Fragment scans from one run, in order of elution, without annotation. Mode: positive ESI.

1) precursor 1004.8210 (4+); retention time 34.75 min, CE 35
very strong [> 70 %]: 1083.995. strong [30–70 %]: 984.602. medium [10–30 %]: 652.151 765.235 985.254 1064.316 1121.615 1175.835. weak [≤ 10 %]: 489.026 766.231 902.808 935.696 1044.234 1062.180 1083.339 1085.270 1113.846 1176.449 1198.974 1353.606.

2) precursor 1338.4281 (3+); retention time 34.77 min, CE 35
very strong [> 70 %]: 1625.316. strong [30–70 %]: 1476.678. medium [10–30 %]: 652.089 765.064 1403.297. weak [≤ 10 %]: 489.084 653.203 1044.247 1045.445 1083.865 1121.737 1353.793 1477.409 1682.020.

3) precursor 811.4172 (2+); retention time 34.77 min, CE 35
very strong [> 70 %]: 736.606. strong [30–70 %]: 680.068. medium [10–30 %]: 681.024 722.654 737.551 788.090 1164.535 1165.521. weak [≤ 10 %]: 665.751 666.507 727.791 789.162 793.247 793.869 801.679 994.541 1065.434 1066.532 1166.565 1221.623 1222.573.

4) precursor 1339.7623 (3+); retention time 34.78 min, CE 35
very strong [> 70 %]: 1625.758. strong [30–70 %]: 1477.326. medium [10–30 %]: 652.039 1476.534 1626.526. weak [≤ 10 %]: 488.958 653.107 765.170 766.119 1044.142 1121.991 1198.982 1403.073 1403.729 1624.930 1681.764 1682.500.

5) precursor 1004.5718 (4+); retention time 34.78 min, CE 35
very strong [> 70 %]: 1083.789. strong [30–70 %]: 984.698 1121.503. medium [10–30 %]: 764.949 766.063 902.695 1064.350 1113.839 1175.850 1198.916. weak [≤ 10 %]: 489.034 652.072 653.044 748.126 837.988 842.666 854.352 935.820 986.245 1044.062 1062.124 1084.969 1118.834 1122.343 1192.973 1200.006 1269.194 1354.323.

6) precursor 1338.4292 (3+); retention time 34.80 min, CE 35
very strong [> 70 %]: 1625.620. strong [30–70 %]: 1476.554 1477.432. medium [10–30 %]: 652.062 765.148 1121.721 1353.461 1403.289 1616.346 1624.899 1682.071. weak [≤ 10 %]: 489.194 766.008 1044.301 1045.689 1064.496 1083.722 1170.050 1199.093 1209.092 1308.070 1309.288 1354.299 1532.925 1626.667 1700.237.

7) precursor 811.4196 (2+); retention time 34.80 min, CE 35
very strong [> 70 %]: 736.608. strong [30–70 %]: 680.130. medium [10–30 %]: 665.987 722.691 737.580 788.063 1164.522. weak [≤ 10 %]: 456.262 666.792 681.070 727.618 789.054 793.632 801.674 994.477 1065.487 1066.512 1165.552 1166.570 1221.534 1222.514.

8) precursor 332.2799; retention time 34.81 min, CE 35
very strong [> 70 %]: 314.175. weak [≤ 10 %]: 296.351.

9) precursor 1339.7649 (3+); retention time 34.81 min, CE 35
very strong [> 70 %]: 1625.864. strong [30–70 %]: 1476.659 1477.385. medium [10–30 %]: 652.030 1624.955. weak [≤ 10 %]: 488.997 653.159 765.093 766.122 1044.181 1045.203 1121.780 1198.987 1403.108 1403.893 1682.207.

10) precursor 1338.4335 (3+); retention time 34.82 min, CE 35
very strong [> 70 %]: 1625.591. strong [30–70 %]: 1476.751. medium [10–30 %]: 652.094 765.170 1044.047 1353.641 1403.099 1624.816. weak [≤ 10 %]: 489.080 766.016 1045.190 1064.996 1121.566 1198.794 1477.853 1533.312 1566.436 1576.533 1616.625 1681.394 1682.178.

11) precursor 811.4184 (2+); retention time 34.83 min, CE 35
very strong [> 70 %]: 680.124 736.317 737.017. strong [30–70 %]: 788.107. medium [10–30 %]: 666.063 681.041 722.702 793.637 1065.497 1164.591 1165.630. weak [≤ 10 %]: 308.204 439.178 666.989 723.574 727.719 737.989 788.992 792.896 794.399 801.783 994.459 1066.526 1166.557 1221.584 1222.569.

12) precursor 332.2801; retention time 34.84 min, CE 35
very strong [> 70 %]: 314.178. weak [≤ 10 %]: 296.289.

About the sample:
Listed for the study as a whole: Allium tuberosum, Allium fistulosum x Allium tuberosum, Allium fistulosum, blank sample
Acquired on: LTQ-FT (Thermo Fisher Scientific)
Sample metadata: organism: Allium tuberosum; tissue: leaf; cultivar: Kinumidori
Project: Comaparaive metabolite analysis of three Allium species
